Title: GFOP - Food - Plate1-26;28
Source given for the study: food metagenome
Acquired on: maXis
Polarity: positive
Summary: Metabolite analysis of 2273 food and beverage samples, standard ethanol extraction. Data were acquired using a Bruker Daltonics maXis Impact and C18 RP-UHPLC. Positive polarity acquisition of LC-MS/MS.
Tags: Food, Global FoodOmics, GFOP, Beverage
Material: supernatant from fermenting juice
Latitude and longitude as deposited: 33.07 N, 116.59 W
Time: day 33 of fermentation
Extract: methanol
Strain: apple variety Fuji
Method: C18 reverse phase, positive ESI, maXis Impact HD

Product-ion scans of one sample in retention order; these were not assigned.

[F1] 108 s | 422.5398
m/z,intensità
221.0339,1000
277.0605,824
203.0237,572
131.0022,335
149.0129,274
239.0417,215
167.0225,213
185.0142,139
295.0683,98
222.0376,76
112.9903,74
249.0282,69
278.0611,66
331.0702,57
227.0749,53
249.0705,50
193.0026,44
267.0407,40
116.9850,39
393.9727,35
204.0228,33
187.0418,31
289.9475,29

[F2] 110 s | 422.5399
m/z,intensità
221.0340,1000
277.0601,556
203.0224,448
149.0121,300
131.0030,228
239.0444,226
167.0234,209
185.0101,157
295.0610,133
249.0291,83
331.0700,83
249.0715,56
278.0644,48
204.0247,47
193.0011,43
223.0414,43
112.9915,38
156.9817,35
331.9522,34
222.0348,33
413.9852,32
267.0356,32
415.9689,30
195.0555,28
185.0358,26
119.0018,26
231.0281,25
349.0814,25

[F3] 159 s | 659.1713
m/z,intensità
318.0770,1000
319.0789,180
346.0704,167
405.1790,160
449.0991,140
381.1068,130
292.0611,103
335.1056,100
305.0794,98
467.1046,97
147.0455,83
259.0754,82
320.0919,74
421.1328,73
431.0905,69
363.1011,68
261.0864,67
345.0876,65
403.0973,64
382.1196,61
163.0401,59
307.1070,58
158.0566,57
336.1454,53
294.0800,52
439.1478,52
146.0621,51
279.1202,50

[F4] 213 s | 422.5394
m/z,intensità
149.0120,1000
131.0016,811
167.0221,582
221.0336,423
277.0622,286
143.0966,251
203.0235,231
239.0440,198
123.1176,169
202.1079,153
112.9926,150
216.1211,125
283.0831,124
119.0007,101
346.1562,97
373.9580,93
263.0979,92
413.9884,90
360.1698,89
159.0635,84
324.2180,82
98.9765,81
116.9893,81

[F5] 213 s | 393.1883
m/z,intensità
393.1895,1000
202.1090,67
123.1170,52
162.0579,35
79.0554,28
145.0481,28

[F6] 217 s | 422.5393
m/z,intensità
149.0117,1000
131.0022,966
221.0326,415
167.0225,387
203.0226,198
112.9918,179
277.0597,160
239.0431,149
393.9606,136
331.9521,126
185.0133,111
347.0186,104
349.0649,99
415.9818,99
413.9703,97
278.0651,91
247.9356,77
116.9848,75
100.9910,73

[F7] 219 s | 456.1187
m/z,intensità
331.0495,1000
349.0601,900
313.0389,266
332.0525,186
107.0495,171
350.0639,161
247.0546,99
238.0493,80
275.0932,77
85.0297,70
297.0739,52
314.0403,52
127.0397,48
169.0497,44
243.0174,35
351.0673,35
97.0279,33
373.0583,32
109.0272,28
145.0502,27
175.0340,23
263.0602,22
311.0773,22
149.0598,22
353.0489,21
355.0509,21
285.0287,20
354.0592,19

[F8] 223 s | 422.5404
m/z,intensità
149.0123,1000
131.0021,881
167.0237,696
277.0598,616
221.0347,605
203.0225,327
239.0446,237
98.9758,218
112.9921,185
185.0117,151
415.9699,146
202.1070,141
132.0054,116
119.0037,112
278.0670,105
116.9870,85
413.9743,80
245.9358,75
317.9926,72
311.9464,70
149.0588,67
237.0300,67
249.0289,67
255.0373,63
297.9891,63

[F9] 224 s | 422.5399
m/z,intensità
223.0952,1000
149.0125,800
131.0026,678
221.0341,422
277.0630,379
167.0215,372
275.0802,357
257.0702,201
231.0866,156
98.9753,129
112.9919,125
331.1052,124
239.0446,123
203.0226,116
213.0780,97
393.9689,96
223.0513,93
185.0112,87
278.0615,86
276.0829,80
204.0271,73
241.0925,67
134.9963,64
259.1028,62
119.0029,60
236.0820,55
249.0225,55
145.0509,50

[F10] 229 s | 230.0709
m/z,intensità
123.0441,1000
197.0121,231
215.0222,207
179.0010,164
221.0129,137
160.9895,107
202.9977,92
124.0462,88
137.0586,79
165.0553,74
211.0298,45
119.0474,40
116.9871,39
135.0268,37
142.9820,33
160.0304,32
105.0369,29

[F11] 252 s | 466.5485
m/z,intensità
149.0120,1000
98.9756,810
189.0076,685
130.9999,638
239.0410,370
167.0171,358
191.0200,311
135.0025,303
303.0565,300
123.1147,296

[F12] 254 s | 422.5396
m/z,intensità
149.0125,1000
131.0020,758
167.0228,593
221.0344,557
277.0596,458
203.0226,189
239.0451,188
112.9914,141
98.9767,123
185.0155,122
393.9688,117
163.0423,101
134.9964,92
249.0262,81
413.9761,81
119.0023,80
331.9576,72
353.9541,70
132.0048,66
331.0750,65
100.9911,64
386.0164,62
415.9741,62
151.0110,56
116.9842,53
150.0151,53
287.9511,51
193.0001,49

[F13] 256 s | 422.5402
m/z,intensità
149.0125,1000
131.0022,910
221.0337,538
167.0233,449
277.0616,322
203.0245,294
112.9913,137
98.9753,137
239.0432,130
413.9763,91
185.0098,90
119.0008,83
100.9889,81
331.9542,75
393.9691,66
377.0174,58
116.9857,58
132.0049,56
223.0551,52
333.9560,50
247.9376,48
249.0240,45
145.0487,43
223.0294,42
277.0225,42
267.0363,41
351.9618,41
415.9722,40

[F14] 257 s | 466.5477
m/z,intensità
221.0341,1000
239.0443,945
131.0006,835
98.9743,747
149.0127,747
170.9963,731
189.0072,687
167.0207,626
191.0225,522
219.0183,500
201.0033,483
203.0255,472
158.9980,456
182.9949,445
161.0139,423

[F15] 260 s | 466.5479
m/z,intensità
239.0430,1000
98.9753,894
189.0066,884
221.0317,860
149.0133,831
349.0595,643
331.0551,536
275.0902,459
303.0521,459
170.9963,449
167.0236,411
143.0005,406
248.0638,396
277.0639,396
131.0008,382

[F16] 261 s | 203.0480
m/z,intensità
107.0491,1000
131.0011,173
149.0120,116
188.9872,91
197.0149,90
108.0516,86
167.0215,78
175.0304,69
105.0428,69
139.0075,65
201.0072,58
157.0208,54
177.0090,50
192.9993,47
164.9871,47
98.9769,46
156.0404,46

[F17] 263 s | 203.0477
m/z,intensità
107.0496,1000
131.0001,157
149.0107,151
105.0449,119
165.0085,95
146.9968,82
193.0034,81
175.0288,79
139.0063,69
167.0240,66
156.9840,61
201.0145,58
116.9855,57
93.0225,55
110.9776,48
157.0150,46
188.9855,45
199.0269,44

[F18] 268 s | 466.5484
m/z,intensità
191.0264,1000
98.9763,962
110.9745,835
131.0017,720
170.9962,699
149.0150,589
239.0475,589
189.0051,466
221.0306,466
143.0035,453
158.9969,424
201.0027,424
116.9862,411
167.0250,411
393.9696,398
128.9865,394

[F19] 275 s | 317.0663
m/z,intensità
317.0657,1000
302.0415,668
274.0493,316
285.0425,219
153.0188,184
229.0482,139
149.0121,118
303.0470,110
167.0228,107
145.0497,104
273.0452,89
131.0041,85
257.0422,76
149.0613,65
218.0560,62
189.0066,61
81.0719,58
246.0497,53
158.9971,52
217.0555,51
191.0335,50

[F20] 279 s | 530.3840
m/z,intensità
530.3843,1000
367.0927,64
116.1063,58
131.0030,47
383.0115,42
121.1020,36
216.1274,35
202.1106,35
203.1440,34

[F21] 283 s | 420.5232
m/z,intensità
149.0138,1000
131.0021,847
167.0228,535
221.0352,338
277.0578,168
203.0239,165
119.0015,111
223.0506,107
413.9708,103
239.0433,97
351.9588,84
287.9483,83
185.0349,77
112.9916,76
331.9516,72
185.0165,67
116.9858,62
333.9485,58
415.9727,57
98.9764,51
309.0001,49
395.9673,48
297.9904,47
265.0604,46
393.9679,45
277.0250,44
289.9472,44
58.9601,42

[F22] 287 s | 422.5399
m/z,intensità
149.0131,1000
131.0014,724
221.0336,366
167.0248,335
277.0597,270
203.0238,196
98.9748,144
393.9706,116
239.0441,112
112.9897,88
331.9544,79
185.0127,72
223.0515,68
351.9644,66
415.9785,64
82.9808,62
132.0033,61
373.9711,58
413.9709,54
353.9607,48
329.9636,46
203.0546,42
119.0014,41
278.0602,40
377.0224,40
138.9869,38
249.0268,36

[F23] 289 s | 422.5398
m/z,intensità
149.0125,1000
131.0022,724
167.0242,595
221.0340,417
277.0580,309
203.0214,156
239.0440,111
112.9919,92
393.9626,92
100.9919,89
134.9935,80
153.0059,80
351.9593,76
116.9836,64
223.0460,55
185.0096,54
331.9489,47
269.9342,46
395.9648,45
185.0364,44
174.9894,42
98.9731,41
415.9721,41
331.0748,40
156.9979,38
333.9425,36

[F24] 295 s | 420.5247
m/z,intensità
149.0132,1000
131.0010,848
167.0232,601
221.0337,392
277.0600,379
393.9713,181
181.0490,170
119.0023,131
239.0473,131
203.0220,128
331.9551,127
112.9900,103
98.9763,101
318.9955,100
373.9717,98
413.9748,92
185.0154,78
223.0487,74
163.0421,73
107.0485,71
351.9604,70
230.0122,59
172.0296,58
267.0394,56
134.9969,55
139.0388,52
289.9405,51
100.9907,50

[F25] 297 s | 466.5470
m/z,intensità
98.9746,1000
133.0644,914
131.0028,784
239.0437,743
149.0135,675
123.1167,642
189.0058,597
191.0211,448
202.1056,440
319.1133,433
209.0333,422
170.9975,418
146.9979,414
221.0348,381
257.0526,358
116.9870,354
316.1458,343
110.9745,332
124.1150,328
207.0192,313
167.0170,299
134.0725,295
179.0253,295
161.0155,287

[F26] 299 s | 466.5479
m/z,intensità
98.9753,1000
131.0030,682
149.0114,604
221.0287,546
239.0480,405
128.9857,396
133.0641,390
167.0232,382
146.9967,324
158.9966,324
202.1115,301
116.9844,286
170.9972,286
237.0350,272
189.0074,269
255.0391,260
161.0123,257
393.9708,254
422.0297,234
316.1405,231
187.0272,228
239.0274,228

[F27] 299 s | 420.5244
m/z,intensità
131.0018,1000
149.0127,980
167.0240,752
221.0340,511
277.0618,370
203.0227,181
202.1075,141
100.9907,132
98.9756,126
116.9869,119
393.9676,103
257.0527,102
223.0536,101
239.0438,99
112.9912,98
413.9863,97
331.9535,96
150.0182,95
415.9683,79
185.0124,72
351.9656,71
58.9631,63
173.0094,60
267.9474,60
295.0713,58

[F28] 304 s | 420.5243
m/z,intensità
149.0129,1000
131.0025,831
167.0228,510
221.0330,318
203.0231,229
277.0623,204
119.0038,132
393.9698,120
415.9704,99
116.9860,82
413.9750,78
239.0439,73
331.9545,69
100.9919,66
287.9463,66
185.0102,65
98.9763,61
351.9618,54
317.0563,52
112.9897,46
328.0005,45

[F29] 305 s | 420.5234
m/z,intensità
149.0128,1000
131.0020,642
167.0233,480
221.0329,448
277.0596,243
203.0223,157
239.0466,146
393.9658,110
98.9757,104
223.0499,86
413.9765,77
185.0100,73
351.9606,73
333.9493,54
116.9848,51
328.0021,51
329.9696,49
133.0608,46
150.0157,46
257.0560,46
373.9655,43
247.9276,42

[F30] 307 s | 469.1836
m/z,intensità
469.1860,1000
133.0654,587
98.9748,311
131.0018,192
319.1182,171
167.0224,161
149.0109,139
191.0236,131
239.0468,125
209.0368,121
116.9857,102
146.9954,102
134.9981,92
128.9854,91
201.0069,85
257.0549,81
203.0267,80
110.9743,76

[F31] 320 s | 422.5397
m/z,intensità
131.0016,1000
149.0121,891
167.0228,599
221.0340,296
277.0596,237
203.0231,159
239.0437,153
112.9920,134
98.9758,114
413.9802,113
287.0957,101
393.9766,91
134.9953,84
223.0491,79
116.9862,65
133.0648,62
249.0315,58
181.0488,56
289.9445,55
329.9619,52
56.9677,51
311.9463,49
244.0558,49

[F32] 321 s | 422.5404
m/z,intensità
149.0123,1000
131.0018,700
167.0230,590
221.0335,344
181.0491,314
203.0229,245
277.0591,234
98.9765,158
239.0432,154
107.0486,152
393.9727,130
185.0151,104
287.0877,94
112.9909,88
100.9926,67
182.0532,63
134.9995,61
119.0008,56
297.9859,55
292.9216,54
223.0347,52
133.0681,51
331.9468,51
309.9514,50
319.9834,50
377.0197,50
163.0381,49
289.9431,49

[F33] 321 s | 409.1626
m/z,intensità
409.1628,1000
221.0361,118
149.0109,80
239.0444,73
277.0576,55
334.9952,54

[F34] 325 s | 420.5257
m/z,intensità
149.0128,1000
131.0017,731
167.0233,366
221.0320,309
277.0620,249
98.9759,132
203.0217,131
393.9749,106
181.0504,92
119.0025,90
249.0252,77
169.0234,72
317.9943,67
415.9763,62
134.9975,59
156.9795,58
239.0430,57
331.9541,54
257.0528,51
112.9938,46

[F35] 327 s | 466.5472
m/z,intensità
98.9746,1000
131.0019,663
239.0439,642
149.0119,613
221.0334,541
189.0031,366
191.0243,299
116.9861,258
305.0784,234
146.9916,227
201.0041,222
179.0216,217
158.9944,209
134.9981,204
202.1122,201

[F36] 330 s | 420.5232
m/z,intensità
149.0130,1000
131.0014,953
167.0250,488
277.0629,302
221.0339,299
203.0244,150
100.9909,121
239.0442,120
223.0464,114
185.0130,105
112.9908,90
331.9592,86
393.9718,85
116.9847,82
119.0042,74
377.0109,66
415.9722,66
297.9935,66
237.0275,62
178.0165,60
98.9735,59
285.9591,58
257.0529,57
414.9679,52

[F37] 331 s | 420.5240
m/z,intensità
149.0125,1000
131.0018,945
167.0227,515
221.0337,236
277.0605,234
98.9747,190
239.0417,169
112.9914,141
203.0216,141
415.9742,128
393.9725,126
100.9920,85
185.0291,73
395.9680,72
185.0131,69
413.9874,65
255.0183,62
257.0546,62
86.9742,59
118.9989,56
296.9939,53
134.9988,52
249.0055,50
116.9857,48

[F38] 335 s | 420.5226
m/z,intensità
149.0123,1000
131.0021,971
167.0240,641
221.0343,270
277.0590,201
203.0243,180
112.9902,160
119.0020,85
98.9733,84
415.9749,79
393.9704,73
205.0361,66
239.0494,65
331.9504,64
373.9656,61
125.9909,61
351.9586,61
223.0512,60
151.0077,57
100.9926,53
329.9570,53
137.0092,52
116.9862,51
413.9784,49
245.9404,48
291.9402,48

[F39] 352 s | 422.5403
m/z,intensità
149.0119,1000
131.0020,785
167.0242,583
221.0353,350
203.0268,179
277.0596,178
393.9680,144
98.9744,124
112.9904,110
239.0429,104
245.9355,85
331.9546,83
58.9624,78
377.0171,78
100.9911,73
415.9663,70
246.9878,64
311.9498,64
373.9658,63
132.0043,56
351.9632,56
185.0348,54
137.0081,47
287.9467,47

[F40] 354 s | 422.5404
m/z,intensità
149.0128,1000
131.0017,903
167.0226,701
221.0341,338
239.0453,123
277.0592,121
393.9735,110
112.9917,109
203.0225,109
98.9729,108
413.9771,106
119.0022,88
415.9740,85
134.9969,64
185.0103,63
116.9863,59
351.9673,59
417.9693,53
297.9875,51
287.9511,50
373.9653,50
395.9652,50
202.9949,47
58.9650,45

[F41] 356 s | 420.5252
m/z,intensità
149.0123,1000
131.0017,828
167.0227,579
221.0338,330
277.0607,220
393.9718,172
98.9750,143
239.0446,130
203.0216,120
223.0490,114
112.9919,111
413.9795,73
116.9874,68
377.0240,67
349.9782,59
100.9917,58
290.9276,56
292.9289,56
415.9724,56

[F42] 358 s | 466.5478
m/z,intensità
98.9758,1000
239.0424,789
131.0013,465
170.9965,459
189.0042,459
161.0136,422
110.9747,360
116.9871,353
134.9971,327
149.0105,323
167.0256,320
146.9936,310
219.0203,274
257.0524,251

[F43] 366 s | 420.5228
m/z,intensità
149.0114,1000
131.0022,863
167.0239,612
221.0317,291
239.0436,146
277.0576,144
203.0231,116
393.9730,111
98.9758,95
415.9769,87
118.9993,84
331.9573,78
112.9913,77
349.9633,73
241.0584,69
269.9426,66
207.0166,60

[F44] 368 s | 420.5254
m/z,intensità
149.0130,1000
131.0022,739
167.0230,549
221.0363,272
277.0619,194
203.0227,160
393.9752,121
98.9747,119
239.0427,119
112.9904,113
413.9837,111
82.9809,97
223.0463,93
267.0388,92
373.9649,90
185.0361,81
116.9839,78
179.0215,70
100.9907,62
185.0093,62
150.0167,57

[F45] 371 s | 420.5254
m/z,intensità
149.0121,1000
167.0226,742
131.0021,668
221.0354,284
98.9755,175
112.9916,141
116.9885,114
185.0113,107
413.9851,84
203.0250,82
100.9897,81
393.9782,80
223.0528,73
377.0174,73
134.9958,70
331.9535,68
252.9415,65
239.0465,62
259.0200,62

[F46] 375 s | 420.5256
m/z,intensità
131.0025,1000
149.0130,925
167.0239,409
221.0329,324
118.0875,246
112.9917,211
239.0459,185
277.0559,161
98.9768,135
393.9695,122
203.0215,119
413.9750,118
257.0583,101
185.0131,97
223.0501,86
265.0550,76
158.9974,74
191.0196,71
86.9752,69
119.0023,69
168.0262,67
116.9884,67
371.9790,65

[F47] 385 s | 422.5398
m/z,intensità
149.0131,1000
131.0017,893
167.0231,616
221.0329,216
98.9758,186
203.0252,173
413.9790,167
277.0593,162
393.9713,127
239.0462,125
112.9934,91
150.0160,83
100.9915,80
119.0004,74
189.0041,72
185.0095,65
82.9829,63
249.0267,62
307.9885,62

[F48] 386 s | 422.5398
m/z,intensità
149.0122,1000
131.0018,712
167.0229,485
221.0341,299
277.0569,214
203.0246,172
223.0465,144
98.9765,140
116.9858,118
415.9743,110
413.9730,97
100.9923,97
118.9990,90
351.9622,86
331.9529,82
329.9562,78
112.9907,75
289.9436,74
411.9803,66
185.0202,64
269.9321,64
309.9543,61
287.9482,59
222.0377,57
170.9964,56

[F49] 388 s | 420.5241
m/z,intensità
149.0123,1000
131.0023,993
167.0241,307
221.0347,211
98.9771,196
239.0443,176
277.0639,131
112.9916,130
223.0499,120
203.0304,105
413.9774,94
116.9834,91
100.9925,83
290.9275,80
393.9739,80
119.0017,69
281.0555,68
236.9861,64
185.0385,62
373.9658,61

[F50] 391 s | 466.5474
m/z,intensità
170.9976,1000
98.9760,981
149.0116,769
131.0014,736
128.9863,731
219.0187,694
189.0076,579
110.9749,523
191.0229,468
239.0464,431
161.0112,403
177.0069,389
257.0516,375

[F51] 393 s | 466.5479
m/z,intensità
131.0027,1000
98.9760,991
191.0234,845
239.0463,793
219.0154,596
207.0140,446
221.0346,408
149.0155,399
146.9977,385
303.1449,375
143.0014,366
